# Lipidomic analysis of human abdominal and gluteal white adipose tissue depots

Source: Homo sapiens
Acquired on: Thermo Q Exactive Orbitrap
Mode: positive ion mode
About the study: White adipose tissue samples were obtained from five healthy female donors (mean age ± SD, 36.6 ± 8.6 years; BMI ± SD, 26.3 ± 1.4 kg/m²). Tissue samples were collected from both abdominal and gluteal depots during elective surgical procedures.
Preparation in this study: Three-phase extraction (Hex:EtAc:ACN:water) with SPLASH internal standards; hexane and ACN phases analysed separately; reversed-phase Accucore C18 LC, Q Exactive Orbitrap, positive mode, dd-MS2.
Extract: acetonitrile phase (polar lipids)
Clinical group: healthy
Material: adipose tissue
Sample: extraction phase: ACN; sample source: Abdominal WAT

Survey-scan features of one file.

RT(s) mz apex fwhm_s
78 255.1596 6.6e4 126
78 329.2093 5.5e4 14
80 283.2273 3.3e5 24
80 341.2318 1.4e5 32
80 368.8228 9.5e4 123
80 267.9181 5.7e4 112
83 253.1803 5.3e5 11
83 297.2430 4.9e5 37
83 325.2006 2.6e5 16
83 305.2100 1.5e5 32
83 386.2544 1.3e5 24
83 343.1319 1.1e5 35
83 790.5898 1.1e5 22
83 282.9056 5.6e4 80
86 325.1629 4.5e5 8
86 348.2389 3.8e5 8
86 376.3066 3.3e5 16
86 360.3115 2.5e5 14
86 382.3172 2.5e5 8
86 332.2801 2.1e5 14
86 370.2960 2.0e5 30
86 337.2362 1.7e5 22
86 358.2959 1.6e5 38
86 453.3261 1.3e5 27
86 307.2265 9.9e4 30
86 287.2006 7.8e4 22
86 404.3382 7.5e4 11
86 352.3216 7.4e4 27
86 381.2625 5.4e4 35
86 286.9491 4.6e4 72
88 309.2426 9.6e4 38
88 278.2483 8.1e4 19
88 277.1289 4.2e4 11
88 388.3064 4.2e4 35
91 350.8931 1.4e5 105
91 336.2535 9.8e4 22
91 290.2847 6.9e4 16
91 344.2436 4.3e4 21
94 343.1548 5.3e5 11
94 664.3821 2.3e5 11
94 437.3750 2.0e5 13
94 351.2533 1.4e5 21
94 339.2171 1.2e5 11
94 344.3163 5.7e4 30
94 460.3642 5.5e4 59
94 424.8373 4.2e4 37
97 293.1754 3.9e5 8
97 286.2747 8.2e4 24
97 284.9086 3.8e4 67
99 265.2169 2.6e5 13
99 384.3480 1.7e5 13
99 312.2540 1.7e5 13
99 294.2433 1.3e5 13
99 319.2256 1.3e5 54
99 614.1832 1.0e5 13
99 850.3518 7.7e4 11
99 493.1233 6.1e4 19
99 564.3600 4.3e4 70
99 442.1258 4.3e4 11
99 505.8562 4.2e4 64
99 254.1393 3.8e4 19
99 327.2170 3.7e4 21
99 492.8257 3.6e4 21
99 396.3679 3.5e4 21
102 302.3060 5.4e5 11
102 676.2359 1.8e5 16
102 353.2694 1.5e5 32
102 425.1356 8.7e4 32
102 477.0974 8.4e4 24
102 648.3870 7.1e4 16
102 653.3421 6.7e4 21
102 629.4224 5.0e4 13
102 252.2175 4.5e4 110
102 261.2219 4.4e4 19
102 415.1068 3.8e4 16
105 269.2481 3.1e5 13
105 311.2585 1.5e5 45
105 291.2316 6.5e4 48
105 333.2408 5.3e4 37
105 499.0798 4.6e4 16
105 435.8711 3.9e4 35
105 378.2762 3.8e4 27
107 660.4912 1.4e5 13
107 616.4646 1.3e5 16
107 277.2380 9.4e4 13
107 323.2583 7.3e4 56
107 256.2358 3.2e4 16
110 280.2641 2.8e5 11
110 320.2567 2.4e5 11
110 416.2685 1.7e5 11
110 319.2849 1.2e5 13
110 576.4123 8.1e4 13
110 311.8691 6.4e4 123
110 337.2743 6.3e4 75
110 263.2375 5.2e4 86
110 376.3256 3.0e4 29
113 288.9225 5.9e5 449
113 312.2306 5.3e5 11
113 468.3907 4.9e5 13
113 372.3116 4.7e5 13
113 296.2592 4.7e5 11
113 512.4171 3.7e5 13
113 548.3477 3.2e5 11
113 336.3115 3.2e5 13
113 504.3213 3.0e5 11
113 460.2948 2.9e5 11
113 592.3738 2.5e5 8
113 318.2414 2.3e5 13
113 356.9102 1.8e5 436
113 314.3422 1.7e5 8
113 572.4376 1.4e5 11
113 532.3857 1.4e5 19
113 528.4116 1.3e5 11
113 262.8884 1.3e5 150
113 369.3007 7.1e4 19
113 491.3754 7.0e4 11
113 652.4135 5.0e4 37
113 363.8709 4.6e4 83
113 395.7905 4.5e4 29
113 349.2359 4.0e4 27
115 371.3274 3.3e5 13
115 318.3009 2.8e5 11
115 415.3904 2.5e5 13
115 255.2325 2.3e5 27
115 281.1735 2.2e5 11
115 488.3595 1.9e5 16
115 484.3856 1.5e5 13
115 305.9127 1.3e5 307
115 304.8960 8.4e4 129
115 374.3276 6.9e4 27
115 518.3254 5.3e4 13
118 273.1855 3.5e5 11
118 440.3597 1.5e5 16
118 444.3331 1.4e5 13
118 404.8200 3.8e4 35
120 370.2960 2.1e5 11
120 414.3587 3.4e4 19
123 398.3275 3.3e5 16
123 277.2169 2.0e5 19
123 396.3330 1.5e5 21
123 335.2799 1.0e5 13
123 400.3065 6.5e4 24
123 340.2851 5.8e4 67
123 718.5328 4.4e4 13
123 436.8111 3.1e4 13
126 369.1259 3.5e5 13
126 414.1838 2.6e5 11
126 352.3066 1.5e5 13
126 468.3099 1.4e5 11
126 370.3324 1.4e5 21
126 316.3217 1.2e5 29
126 491.1129 7.0e4 94
126 392.3141 6.4e4 11
126 674.5067 5.6e4 21
126 366.3222 4.5e4 16
126 456.1414 3.8e4 16
126 904.6228 3.1e4 13
128 308.2802 4.1e5 16
128 305.2693 4.0e5 13
128 322.2959 2.6e5 13
128 630.4806 6.7e4 21
128 400.3430 5.3e4 62
131 722.5067 3.3e5 11
131 288.2540 1.4e5 13
131 396.2754 1.3e5 13
131 586.4530 8.4e4 19
131 424.3066 7.4e4 11
131 372.1668 5.4e4 19
131 513.0957 5.0e4 19
134 783.4070 4.3e5 16
134 806.4814 1.8e5 16
134 542.4273 9.9e4 19
134 624.4422 6.2e4 54
134 552.3924 6.1e4 16
134 293.1745 4.4e4 38
134 373.2962 3.2e4 16
134 374.0640 2.9e4 13
137 494.3255 3.4e5 14
137 463.3439 1.7e5 11
137 441.3312 1.5e5 11
137 498.4013 1.1e5 19
137 292.2851 8.7e4 11
137 261.2429 5.2e4 11
137 774.5498 3.5e4 32
139 852.5701 2.3e5 11
139 551.3967 9.8e4 14
139 602.4284 7.9e4 83
139 861.5994 3.7e4 27
139 382.8379 3.6e4 54
142 762.4551 4.6e5 13
142 767.4111 3.7e5 11
142 808.5433 3.2e5 11
142 790.4865 2.0e5 16
142 419.3172 1.5e5 16
142 820.6009 1.4e5 21
142 572.3361 1.3e5 11
142 507.3705 1.3e5 13
142 454.3751 1.2e5 32
142 386.3272 1.1e5 32
142 580.4171 1.0e5 83
